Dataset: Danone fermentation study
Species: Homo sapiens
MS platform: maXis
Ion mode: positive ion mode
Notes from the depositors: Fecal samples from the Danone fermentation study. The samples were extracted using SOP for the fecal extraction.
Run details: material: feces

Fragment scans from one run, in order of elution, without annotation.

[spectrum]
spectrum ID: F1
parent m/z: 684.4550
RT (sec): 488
m/z (Th),Intensity (%)
684.4561,100.0
682.4749,5.5
682.0015,5.4
681.9519,4.6
681.5379,4.1
681.4509,7.9
680.9768,4.2
680.4627,3.1
661.4498,4.5
367.1389,3.5
365.1295,3.7
337.1011,3.3
281.8845,2.8
273.1893,3.1
244.9540,2.9
229.1411,4.9
226.9587,6.2
214.1398,2.7

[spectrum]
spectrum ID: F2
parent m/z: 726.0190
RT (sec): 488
m/z (Th),Intensity (%)
726.0196,63.0
724.4694,73.1
724.4058,13.9
723.5973,100.0
723.4778,14.1
723.3943,20.1
700.7882,11.4
621.4316,15.5
389.2461,11.1
362.2386,12.5
313.2004,14.7
255.1472,13.9
233.1734,15.8
226.9487,26.6
186.1228,23.9
184.8860,11.7
175.1367,14.4
117.0929,14.7

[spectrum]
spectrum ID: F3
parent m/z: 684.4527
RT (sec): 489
m/z (Th),Intensity (%)
684.4582,100.0
682.4684,3.8
682.4449,3.4
681.9794,4.8
681.4379,3.2
681.3497,3.3
680.9385,4.9
679.4619,3.8
661.9421,5.5
661.4637,3.8
632.4266,3.1
563.3918,3.7
447.2937,3.3
358.2705,3.4
264.9265,3.1
203.1263,4.0
117.0926,5.4
99.0804,7.1

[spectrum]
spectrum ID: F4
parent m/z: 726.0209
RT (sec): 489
m/z (Th),Intensity (%)
726.0227,46.7
724.4783,100.0
724.4307,26.5
723.5975,75.5
723.3889,33.2
718.0283,18.5
717.9871,19.5
717.5223,39.3
621.4268,23.2
621.3199,18.5
563.3676,21.8
389.2515,28.5
273.1859,34.6
226.9482,18.5
175.1355,29.9
117.0905,32.9
101.0954,18.5
99.0837,20.1

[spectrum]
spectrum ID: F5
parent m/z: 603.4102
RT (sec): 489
m/z (Th),Intensity (%)
603.4100,100.0
601.5899,3.8
601.3600,3.9
600.9144,4.6
477.2720,4.3
464.2042,3.8
397.2346,3.7
368.3269,5.8
365.1340,5.0
321.3206,3.9
319.2239,4.5
286.0790,3.8
235.1340,3.9
215.1593,5.6
208.0837,4.1
206.1346,5.8
137.0967,5.0
87.0451,3.7

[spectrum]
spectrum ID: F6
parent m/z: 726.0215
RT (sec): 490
m/z (Th),Intensity (%)
726.0223,100.0
724.4625,91.3
723.9900,21.5
723.6301,26.0
723.3987,31.3
718.0172,33.2
621.4184,36.2
621.3279,33.2
505.3311,26.0
448.3045,24.9
302.2049,25.3
291.2140,20.4
233.1779,23.0
215.1427,21.5
186.1289,36.6
175.1329,61.9
117.0902,50.2
81.0323,34.0

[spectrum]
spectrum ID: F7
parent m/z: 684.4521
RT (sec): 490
m/z (Th),Intensity (%)
684.4534,100.0
682.4816,6.6
681.6579,6.7
681.4564,11.8
681.3815,3.2
680.9363,5.9
663.6420,2.7
661.9758,3.9
661.4483,6.6
645.6343,4.7
637.9351,2.9
381.3907,5.7
366.1422,3.7
258.1671,4.3
226.9502,3.4
175.1310,4.7
99.0855,2.9
81.0301,3.9

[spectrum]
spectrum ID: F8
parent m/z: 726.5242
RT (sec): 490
m/z (Th),Intensity (%)
726.5190,100.0
724.9700,55.2
724.4680,74.2
723.6098,19.6
723.3969,18.4
717.5016,21.5
621.4120,13.7
563.3735,12.5
505.3311,17.0
447.2986,28.2
331.2336,16.5
331.2060,16.7
302.2054,15.6
244.1659,32.1
215.1425,15.1
175.1329,24.7
117.0899,28.5
99.0813,15.8

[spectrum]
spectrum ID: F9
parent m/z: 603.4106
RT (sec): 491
m/z (Th),Intensity (%)
603.4088,100.0
601.4390,10.6
579.7158,5.2
575.4744,4.2
396.8851,5.2
371.2471,4.5
352.8449,4.5
265.9587,4.9
184.8909,7.2
157.1255,11.2
150.9351,6.1
128.9523,6.9
103.0496,4.3
99.0819,5.7
99.0357,4.0
97.0776,4.2
81.0311,4.2
80.9466,4.0

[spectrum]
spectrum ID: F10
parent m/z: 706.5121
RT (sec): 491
m/z (Th),Intensity (%)
704.6391,65.0
704.5363,37.2
703.9692,30.9
703.6416,87.5
703.5417,70.4
703.4728,37.2
702.9551,100.0
702.4692,27.8
577.2707,29.6
365.1341,72.7
362.9182,27.3
233.1731,58.7
226.9489,43.5
204.1534,98.2
175.1345,76.2
137.1066,43.5
117.0891,81.6
99.0790,39.0

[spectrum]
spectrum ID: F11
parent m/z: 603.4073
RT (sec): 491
m/z (Th),Intensity (%)
603.4106,100.0
601.4659,23.3
600.9222,6.4
447.7180,4.8
435.3190,3.6
418.9357,4.6
375.1985,4.0
365.1381,7.6
341.1770,5.5
337.0896,6.1
329.9337,4.1
317.1918,5.1
216.9821,4.3
175.1317,8.3
163.0726,4.1
146.0979,3.6
99.0791,4.3
87.0464,9.1

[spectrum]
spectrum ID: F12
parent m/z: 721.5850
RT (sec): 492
m/z (Th),Intensity (%)
721.5848,100.0
679.4569,19.1
622.4052,17.2
621.4195,17.4
563.3720,22.5
505.3303,33.6
503.3174,15.9
447.2950,46.6
389.2505,22.1
302.7128,17.4
244.1708,20.3
233.1744,36.5
215.1482,34.6
186.1242,24.3
175.1328,24.3
117.0903,30.2
87.0430,18.1
81.0321,20.8

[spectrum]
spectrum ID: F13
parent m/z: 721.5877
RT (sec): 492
m/z (Th),Intensity (%)
721.5878,100.0
719.4960,12.4
564.3798,19.5
506.3358,11.9
505.3340,11.7
448.2990,11.7
389.2541,14.0
331.2095,14.9
273.1848,18.6
244.1683,27.2
215.1463,15.7
186.1236,35.6
175.1320,24.1
159.1395,11.3
157.1019,15.0
117.0899,38.2
99.0799,13.6
81.0342,16.8

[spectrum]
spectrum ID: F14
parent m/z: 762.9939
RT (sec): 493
m/z (Th),Intensity (%)
759.5756,9.2
730.5132,5.9
729.7236,5.4
729.5055,18.0
728.9997,37.9
728.9459,5.3
728.5003,100.0
728.4222,8.8
727.4835,9.2
727.4528,5.4
724.9847,7.4
560.4169,5.4
549.4481,6.6
489.3127,6.6
378.9135,5.3
200.9490,7.4
184.0722,10.9
158.9633,6.5

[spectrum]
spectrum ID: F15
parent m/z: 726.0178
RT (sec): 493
m/z (Th),Intensity (%)
726.0234,100.0
724.4731,74.0
723.6221,18.3
723.4031,39.4
722.9966,14.3
722.5925,16.5
722.4819,13.7
717.5165,18.1
621.4266,15.2
599.4304,14.3
447.2924,26.9
302.7127,15.6
302.2102,36.8
273.1898,14.3
233.1741,20.7
226.9489,13.2
186.1257,26.7
117.0949,30.8

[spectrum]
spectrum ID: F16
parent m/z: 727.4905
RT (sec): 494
m/z (Th),Intensity (%)
727.4895,100.0
725.5156,5.1
725.4747,4.7
724.9793,17.4
724.4742,16.8
724.4052,6.9
599.4248,9.8
563.3746,4.1
505.3304,4.3
447.2911,5.3
337.1074,4.5
273.1854,7.6
244.1672,4.2
233.1728,5.5
186.1233,8.7
117.0918,5.0
115.0751,3.8
99.0809,5.4

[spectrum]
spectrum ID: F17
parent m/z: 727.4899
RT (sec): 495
m/z (Th),Intensity (%)
727.4893,100.0
725.5192,5.2
725.4721,7.2
725.4071,2.3
725.0170,7.4
724.9717,9.7
724.4700,10.8
724.4058,3.4
691.4660,2.1
671.3439,2.3
621.4160,2.1
599.4265,3.8
506.3427,2.3
214.1356,2.6
186.1214,3.6
157.1190,2.2
117.0942,2.3
81.0312,3.7

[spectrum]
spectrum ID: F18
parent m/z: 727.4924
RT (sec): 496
m/z (Th),Intensity (%)
727.4910,100.0
725.5134,4.1
725.4727,5.1
725.0132,3.3
724.9551,6.7
724.4731,6.7
675.4447,1.7
671.3809,1.7
619.3978,2.0
561.3568,1.8
456.8391,1.6
365.1275,1.7
337.1038,3.1
331.2032,1.6
215.1423,1.9
186.1241,3.4
117.0897,2.1
101.0956,2.8

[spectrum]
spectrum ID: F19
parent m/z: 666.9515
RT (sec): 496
m/z (Th),Intensity (%)
666.9534,45.7
665.4448,26.0
665.4025,12.8
663.4581,25.1
646.9163,22.4
646.4297,50.4
621.3986,16.7
600.4303,40.0
599.4236,75.2
531.3245,15.8
417.2487,12.2
311.2995,13.4
258.1663,13.7
216.9204,12.8
203.1263,26.6
158.9625,26.0
145.0857,15.8
87.0425,100.0

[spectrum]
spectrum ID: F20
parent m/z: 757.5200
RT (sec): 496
m/z (Th),Intensity (%)
757.5176,100.0
755.9232,4.5
755.5539,7.0
755.5054,9.5
755.4468,5.1
754.5132,6.9
737.5659,5.0
729.1406,3.8
728.4922,7.0
727.4942,10.0
724.9621,4.3
650.6286,3.8
365.1352,16.9
244.1674,8.6
241.0053,3.7
226.9534,10.1
216.9208,5.2
117.0929,3.9

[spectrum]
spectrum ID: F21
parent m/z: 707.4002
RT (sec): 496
m/z (Th),Intensity (%)
707.3995,71.0
705.8000,27.1
705.4417,20.4
704.1420,20.0
669.9399,54.9
669.4345,20.8
389.2710,15.7
366.1390,25.5
365.1390,100.0
358.2639,17.3
338.1103,18.4
337.1040,54.1
226.9491,35.7
184.8904,17.7
175.1272,23.1
158.9653,17.7
157.1194,15.3
87.0420,16.9

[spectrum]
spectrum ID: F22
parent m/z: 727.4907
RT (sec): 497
m/z (Th),Intensity (%)
727.4918,100.0
725.4898,5.8
725.0102,3.1
724.9620,3.3
724.8947,3.7
724.4639,3.0
718.0056,2.2
685.4471,3.3
677.4525,2.3
584.4115,2.3
445.2624,2.3
338.1046,14.1
337.1045,67.3
337.0558,3.6
331.2126,2.9
226.9495,5.2
216.9186,3.0
87.0444,3.0

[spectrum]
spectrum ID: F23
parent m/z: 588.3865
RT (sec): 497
m/z (Th),Intensity (%)
588.3856,100.0
586.4325,3.3
585.4803,3.0
585.4302,8.4
576.7047,3.3
567.8719,3.0
565.9100,2.9
482.8253,3.4
388.8497,3.0
380.8099,3.4
252.8838,3.1
247.8873,3.5
242.2856,3.6
226.9522,5.9
216.9218,4.9
184.8902,10.1
132.9863,2.8
99.0818,2.9

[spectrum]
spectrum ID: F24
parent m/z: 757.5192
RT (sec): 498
m/z (Th),Intensity (%)
757.5220,100.0
755.5453,8.0
755.4980,1.8
755.3851,1.5
755.0551,4.9
728.4910,1.5
680.4541,1.3
563.3676,1.5
445.2336,1.7
366.1433,4.0
365.1320,13.7
261.7522,1.4
233.1622,1.3
231.1674,1.2
186.1253,3.6
158.9644,2.4
156.0913,1.2
128.9569,1.2

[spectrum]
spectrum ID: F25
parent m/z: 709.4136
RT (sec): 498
m/z (Th),Intensity (%)
709.4127,100.0
707.4518,12.2
707.3945,49.9
707.3238,7.1
706.9735,5.7
706.4598,14.3
705.9634,8.1
705.4766,6.3
690.4780,6.7
653.3565,12.1
651.3348,10.6
597.3005,7.0
505.2830,6.6
365.1343,28.4
337.1052,21.0
319.2169,5.4
305.0482,6.2
226.9474,6.7

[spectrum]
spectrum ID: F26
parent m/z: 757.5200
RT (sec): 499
m/z (Th),Intensity (%)
757.5200,100.0
755.5414,4.0
755.3529,0.9
755.0414,5.4
754.5830,1.4
754.5145,0.9
747.5514,0.9
747.0264,0.9
679.4451,1.1
619.2972,1.0
447.2904,1.0
365.1364,3.6
337.1051,1.2
331.2135,0.9
233.1703,1.3
226.9496,2.1
175.1380,0.9
117.0920,1.1

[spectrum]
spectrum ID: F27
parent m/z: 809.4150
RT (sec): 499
m/z (Th),Intensity (%)
807.5989,3.1
805.5992,10.4
805.4856,2.7
782.5109,2.9
776.5092,3.2
495.3018,19.0
447.3093,3.4
365.1375,6.2
339.1148,2.8
338.1093,18.8
337.1033,100.0
279.1973,2.7
270.9752,2.8
218.9129,2.9
200.9524,4.9
175.1255,2.7
137.1059,2.6
120.9900,2.7

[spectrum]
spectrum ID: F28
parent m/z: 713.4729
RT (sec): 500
m/z (Th),Intensity (%)
713.4773,100.0
711.5655,2.0
711.4991,4.6
710.9962,10.4
710.4916,3.6
710.4194,5.4
709.8371,2.1
690.9824,2.3
690.4850,2.0
561.3604,2.1
503.3170,2.3
330.8885,1.9
244.1718,2.4
200.9501,2.5
200.1251,3.7
184.8876,2.7
115.0766,1.8
75.0466,1.9

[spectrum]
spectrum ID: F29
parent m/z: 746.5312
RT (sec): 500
m/z (Th),Intensity (%)
744.8711,25.8
744.8412,24.9
621.4207,25.8
563.3896,46.5
447.2935,29.6
389.2537,21.9
331.2274,32.7
302.2075,42.7
244.1683,54.0
233.1731,41.0
226.9535,21.9
215.1448,58.2
200.9521,21.1
186.1243,67.0
175.1342,85.9
157.1043,28.5
117.0908,100.0
81.0325,22.7

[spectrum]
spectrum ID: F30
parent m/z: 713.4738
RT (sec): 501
m/z (Th),Intensity (%)
713.4766,100.0
711.5034,4.6
711.0158,3.1
710.4125,3.4
709.9931,5.1
690.9786,4.9
690.4660,8.9
689.4309,3.1
661.9616,3.6
661.4457,3.9
621.4099,3.4
408.7751,3.3
255.1528,2.9
229.1408,2.9
226.9492,3.2
215.1513,4.7
87.0417,5.2
81.0306,4.5

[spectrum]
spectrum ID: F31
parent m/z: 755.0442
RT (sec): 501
m/z (Th),Intensity (%)
755.0383,100.0
753.5037,25.1
751.5065,19.1
746.5358,19.8
679.4626,24.3
621.4221,30.3
563.3705,18.4
505.3218,21.1
447.2954,18.6
389.2543,28.1
365.1380,20.3
329.1945,14.9
302.7107,23.6
302.2053,23.1
273.1927,18.6
233.1795,36.0
158.9648,19.1
117.0911,48.1

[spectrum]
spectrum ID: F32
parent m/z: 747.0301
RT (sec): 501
m/z (Th),Intensity (%)
745.4822,32.4
745.1820,61.0
744.8454,40.2
679.4615,33.3
621.4120,29.6
563.3729,44.8
447.2968,34.3
389.2480,44.4
331.2320,30.2
273.1862,55.0
244.1669,65.3
233.1732,42.5
215.1438,80.5
186.1237,61.2
175.1322,68.4
117.0907,100.0
115.0746,36.1
99.0789,34.3

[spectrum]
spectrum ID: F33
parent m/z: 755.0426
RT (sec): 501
m/z (Th),Intensity (%)
755.0450,100.0
752.5579,17.7
746.5382,19.0
679.4604,17.0
564.3712,12.9
563.3718,20.3
505.3300,25.0
447.2891,20.7
389.2508,28.5
361.2469,13.3
331.2329,14.8
244.1724,15.5
233.1758,12.9
226.9505,41.8
215.1421,19.4
175.1389,13.1
157.1223,13.3
117.0895,23.3

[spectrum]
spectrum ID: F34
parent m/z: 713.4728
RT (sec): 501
m/z (Th),Intensity (%)
713.4754,100.0
711.4995,9.4
710.9921,9.4
710.5103,4.1
708.4913,3.4
691.4819,5.5
690.9639,4.6
690.4601,3.3
575.7516,2.9
524.8282,3.1
512.8360,2.6
473.2643,2.9
399.2343,2.6
348.8174,3.3
273.1721,3.3
189.0308,3.1
159.1390,2.6
87.0456,2.8

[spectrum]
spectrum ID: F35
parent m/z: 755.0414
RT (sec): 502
m/z (Th),Intensity (%)
755.0417,100.0
752.5497,15.6
747.0336,13.7
746.5291,13.0
679.4568,12.5
622.4298,21.2
563.3732,31.3
505.3360,18.4
447.2952,12.4
389.2498,32.9
387.2367,16.2
365.1284,17.1
313.2011,12.9
244.1616,15.6
226.9493,12.4
186.1237,12.2
175.1311,18.1
117.0908,32.6

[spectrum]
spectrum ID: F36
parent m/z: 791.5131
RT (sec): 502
m/z (Th),Intensity (%)
791.5245,5.1
789.5793,7.8
787.9932,6.8
787.5458,10.1
759.5287,4.5
759.0190,15.0
758.5189,30.1
758.0182,63.9
757.5187,100.0
757.0079,10.4
756.5075,6.7
755.4812,4.5
337.1005,5.7
320.8621,6.6
226.9522,11.2
158.9612,6.1
131.0674,4.5
90.9762,5.9

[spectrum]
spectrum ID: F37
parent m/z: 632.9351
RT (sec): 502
m/z (Th),Intensity (%)
632.9317,100.0
631.4272,16.4
630.3544,6.9
629.5630,13.2
629.5065,7.6
626.6002,11.3
613.8738,6.1
585.3928,6.3
430.9159,37.2
366.1390,5.9
362.9231,22.1
294.9357,5.9
264.1801,6.1
226.9514,27.7
186.1219,6.9
158.9643,11.1
117.0894,5.5
90.9765,18.1

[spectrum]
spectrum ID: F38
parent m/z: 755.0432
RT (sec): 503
m/z (Th),Intensity (%)
755.0434,100.0
747.0300,16.3
738.4449,14.2
679.4632,20.0
621.4243,21.6
563.3853,20.0
505.3311,25.0
447.2939,46.4
313.1941,18.3
302.2025,15.5
213.1098,22.9
186.1230,25.7
157.1216,14.6
117.0914,23.7
115.0731,15.0
101.0946,25.7
99.0800,25.9
87.0426,14.2

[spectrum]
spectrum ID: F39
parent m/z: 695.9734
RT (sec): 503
m/z (Th),Intensity (%)
695.9810,100.0
693.5148,33.2
693.4749,38.8
692.4715,40.5
676.4614,21.4
675.9534,27.0
675.4378,44.4
652.4454,21.4
354.9012,20.2
337.1064,36.5
258.1646,29.2
229.1421,28.1
227.9545,20.8
226.9465,26.4
200.1168,20.2
179.0754,19.7
90.9741,44.9
87.0439,97.8

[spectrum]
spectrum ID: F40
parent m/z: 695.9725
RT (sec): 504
m/z (Th),Intensity (%)
695.9662,100.0
694.4557,29.0
693.4996,17.9
693.4615,28.1
692.4663,33.9
675.9476,67.4
675.4453,47.3
674.6825,21.4
669.9233,17.4
531.3107,18.8
420.8888,17.4
352.8891,16.5
337.1043,20.1
258.1566,25.0
229.1449,23.7
226.9495,32.6
216.9182,18.3
87.0438,71.0

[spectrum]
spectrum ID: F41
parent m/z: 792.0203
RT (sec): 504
m/z (Th),Intensity (%)
790.4706,12.0
789.5592,15.2
789.5000,12.2
759.0171,16.4
758.5236,40.9
758.0218,81.4
757.6252,7.1
757.5192,100.0
757.0170,21.3
756.5312,11.3
747.4783,8.4
696.4550,6.1
524.8557,5.6
475.0216,5.4
421.8823,6.1
337.1027,12.2
226.9511,25.2
117.0928,7.4

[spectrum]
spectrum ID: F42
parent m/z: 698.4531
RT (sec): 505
m/z (Th),Intensity (%)
698.4530,100.0
696.4791,6.2
695.9736,6.1
695.4729,1.2
676.4525,1.4
675.9195,2.0
675.4482,6.3
639.8026,1.0
398.7640,1.2
355.9854,1.0
338.1102,1.3
299.1514,1.0
287.1805,1.2
229.1476,1.6
226.9474,3.1
200.1194,1.1
158.9688,1.8
87.0436,5.0

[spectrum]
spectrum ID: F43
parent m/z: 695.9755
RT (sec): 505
m/z (Th),Intensity (%)
695.9777,83.8
694.4747,23.1
692.4460,13.9
676.4593,15.5
675.9571,15.2
675.4574,28.8
649.4250,16.8
646.4332,12.7
616.0344,13.0
379.1076,14.2
243.1294,14.9
226.9500,23.7
200.9490,13.9
200.1129,19.6
184.8895,13.9
158.9630,30.7
128.9516,15.8
87.0442,100.0

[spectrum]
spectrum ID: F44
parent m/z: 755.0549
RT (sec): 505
m/z (Th),Intensity (%)
755.0441,100.0
679.4540,21.4
661.4331,16.2
621.4313,18.8
561.3460,15.1
505.3339,34.8
503.3177,16.2
447.2915,29.9
389.2589,21.9
273.1876,35.3
272.1767,23.6
241.1085,15.7
233.1779,26.8
226.9514,34.5
175.1290,17.4
157.1170,20.2
117.0900,35.6
81.0294,14.5

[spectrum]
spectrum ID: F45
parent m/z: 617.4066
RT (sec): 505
m/z (Th),Intensity (%)
617.4108,100.0
615.5770,18.3
615.4769,18.3
615.4089,13.7
614.9162,14.5
614.4061,9.8
583.3585,8.0
573.3734,14.2
553.3681,8.5
483.3925,9.0
365.1297,8.5
337.1021,11.6
282.8117,7.8
221.1388,7.8
218.9177,9.6
192.0260,10.1
173.0649,9.6
157.1217,8.0

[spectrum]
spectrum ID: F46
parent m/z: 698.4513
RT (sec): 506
m/z (Th),Intensity (%)
698.4509,100.0
696.4716,9.6
696.3844,2.1
695.9760,8.1
695.5822,1.8
685.3853,1.1
676.4585,1.1
675.9531,2.5
675.4411,2.7
514.7092,1.3
498.9065,1.3
261.2202,1.1
255.1595,1.4
226.9512,4.3
226.1230,1.4
200.1286,1.5
175.1381,1.3
87.0458,4.1

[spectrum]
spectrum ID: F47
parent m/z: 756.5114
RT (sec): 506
m/z (Th),Intensity (%)
756.5132,100.0
754.5374,3.7
754.4694,1.9
754.0466,2.0
699.0513,1.7
621.4219,2.8
561.3654,2.5
505.3498,3.9
503.3206,3.3
447.2973,4.2
387.2331,2.1
365.1349,2.1
331.2299,2.9
273.1751,2.0
272.1837,1.8
233.1758,3.3
215.1465,2.2
117.0917,3.7

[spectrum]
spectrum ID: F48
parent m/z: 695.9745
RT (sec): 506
m/z (Th),Intensity (%)
695.9712,100.0
693.4470,20.3
692.4665,16.2
676.4606,22.3
675.9557,20.0
675.4509,31.0
617.6695,11.3
488.7905,11.3
352.8966,13.9
337.1029,21.4
309.2834,19.1
254.2924,13.3
229.1479,20.3
226.9504,46.9
218.9224,13.6
200.1253,13.6
145.0840,14.5
87.0442,63.2

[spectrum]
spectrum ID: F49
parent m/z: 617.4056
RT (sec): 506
m/z (Th),Intensity (%)
617.4105,100.0
615.5690,9.4
615.4856,8.0
615.4295,15.2
614.9191,7.9
614.6254,4.8
614.4341,6.4
612.4123,4.4
594.3424,4.5
574.3701,4.3
505.7953,4.4
465.2401,4.4
421.8996,5.3
337.0984,5.5
284.8435,5.3
235.1493,5.6
158.9594,4.9
157.1200,4.3

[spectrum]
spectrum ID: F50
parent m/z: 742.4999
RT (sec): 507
m/z (Th),Intensity (%)
742.4977,100.0
740.5207,8.3
740.0074,8.9
621.4153,8.9
619.3690,5.1
561.3632,5.2
427.2701,5.4
389.2526,6.2
371.2342,5.2
337.1058,5.8
331.2581,5.8
273.1870,8.4
244.1688,8.1
243.1583,7.5
226.9516,10.0
214.1367,6.0
200.9518,7.5
186.1273,8.0

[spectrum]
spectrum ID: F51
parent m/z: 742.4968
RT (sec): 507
m/z (Th),Intensity (%)
742.4980,100.0
740.5233,5.8
740.0179,6.8
739.4935,4.9
739.4489,4.1
719.4894,10.4
445.2871,5.2
287.1848,3.8
273.1890,5.3
272.1834,3.3
252.8773,3.0
243.1585,3.7
233.1773,4.4
226.9489,5.9
214.1370,6.2
158.9621,3.3
115.0759,5.3
81.0319,3.7

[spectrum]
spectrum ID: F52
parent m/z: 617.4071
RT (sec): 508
m/z (Th),Intensity (%)
617.4086,100.0
615.5900,5.1
615.4615,5.4
615.4087,5.8
614.9408,6.5
614.4866,2.6
614.4177,2.9
573.3668,2.5
565.3868,2.1
559.3328,2.8
409.9301,2.4
399.7646,2.3
322.2279,2.3
255.1508,2.1
226.9599,3.2
218.9209,3.5
117.0871,2.6
115.0719,2.2

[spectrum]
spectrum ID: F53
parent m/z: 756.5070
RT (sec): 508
m/z (Th),Intensity (%)
756.5123,100.0
754.5351,2.8
754.0331,11.1
753.4940,2.4
728.4899,3.0
705.6063,2.4
582.3642,2.5
447.2858,2.9
430.9244,2.8
389.2620,4.0
365.1282,2.6
359.2567,3.0
338.1077,2.4
226.9525,5.9
186.1218,3.5
158.9623,3.5
115.0752,2.4
99.0812,2.3

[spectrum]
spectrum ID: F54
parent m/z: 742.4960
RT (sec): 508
m/z (Th),Intensity (%)
742.4987,100.0
740.5197,5.7
740.0134,2.9
739.5006,5.1
739.0047,2.6
719.9950,2.6
719.4891,6.9
690.9577,2.5
505.3366,3.0
487.3157,2.5
439.7381,2.0
371.2342,2.2
345.2273,3.0
255.1573,2.2
226.9452,3.3
200.9429,2.0
99.0800,2.4
87.0438,6.6

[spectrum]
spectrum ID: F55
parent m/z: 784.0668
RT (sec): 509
m/z (Th),Intensity (%)
784.0661,100.0
782.2990,19.6
781.5699,45.3
781.5134,26.8
780.5603,22.3
779.9962,25.7
764.3903,19.0
698.9715,32.9
626.4476,24.0
564.3848,19.0
563.3788,24.0
371.7498,19.0
312.1566,23.5
243.9428,20.1
226.9518,33.5
175.1347,24.6
158.9657,22.3
118.0949,27.4

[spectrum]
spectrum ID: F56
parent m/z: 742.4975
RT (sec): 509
m/z (Th),Intensity (%)
742.4944,100.0
740.5180,6.2
740.0215,9.6
739.5330,2.3
739.2691,2.7
719.9972,8.7
719.5032,6.3
719.4554,3.7
679.4565,3.0
608.8687,2.4
563.3844,2.4
345.2176,2.4
337.1105,3.8
287.1874,2.1
244.1640,2.1
226.9593,2.4
216.9221,3.1
185.1134,2.3

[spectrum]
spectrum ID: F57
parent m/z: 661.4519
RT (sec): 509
m/z (Th),Intensity (%)
661.4551,100.0
659.8266,3.0
659.4714,3.1
658.9649,5.1
658.4993,3.4
658.4008,4.7
579.5875,3.5
524.8046,3.4
346.7820,4.4
320.8628,8.0
314.2032,2.9
255.0574,3.8
252.8762,3.1
235.1626,4.1
226.9562,5.0
218.9214,5.4
184.8847,6.5
158.9645,4.2

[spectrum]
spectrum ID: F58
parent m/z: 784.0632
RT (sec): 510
m/z (Th),Intensity (%)
784.0640,100.0
782.5532,26.0
781.4885,17.3
780.5030,19.4
779.5083,15.2
737.5045,13.4
679.4667,31.9
650.7580,13.1
621.4116,25.4
505.3343,26.3
447.2939,16.4
445.2717,18.8
389.2453,17.9
226.9547,31.1
215.1441,14.0
158.9624,13.1
157.1251,20.3
117.0899,30.4

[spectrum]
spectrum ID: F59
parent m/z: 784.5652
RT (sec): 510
m/z (Th),Intensity (%)
784.5674,100.0
782.5160,12.2
781.8045,10.5
588.5397,16.8
563.3785,9.7
505.3334,22.5
447.2876,14.2
445.2842,12.2
429.2755,19.9
365.1118,10.3
331.2282,13.0
273.1875,11.6
226.9516,29.2
215.1505,9.7
186.1251,11.2
184.8925,18.9
175.1326,34.3
117.0913,10.3

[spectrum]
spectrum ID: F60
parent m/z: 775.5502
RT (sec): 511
m/z (Th),Intensity (%)
743.5109,44.6
742.5001,32.6
621.4199,25.9
563.3832,51.4
505.3401,36.3
447.2882,40.0
331.2255,38.2
302.2042,83.4
273.1869,53.2
244.1650,45.8
233.1727,37.8
215.1471,100.0
186.1248,91.1
175.1315,97.2
157.1191,22.5
117.0926,98.8
101.0955,26.8
81.0328,34.2
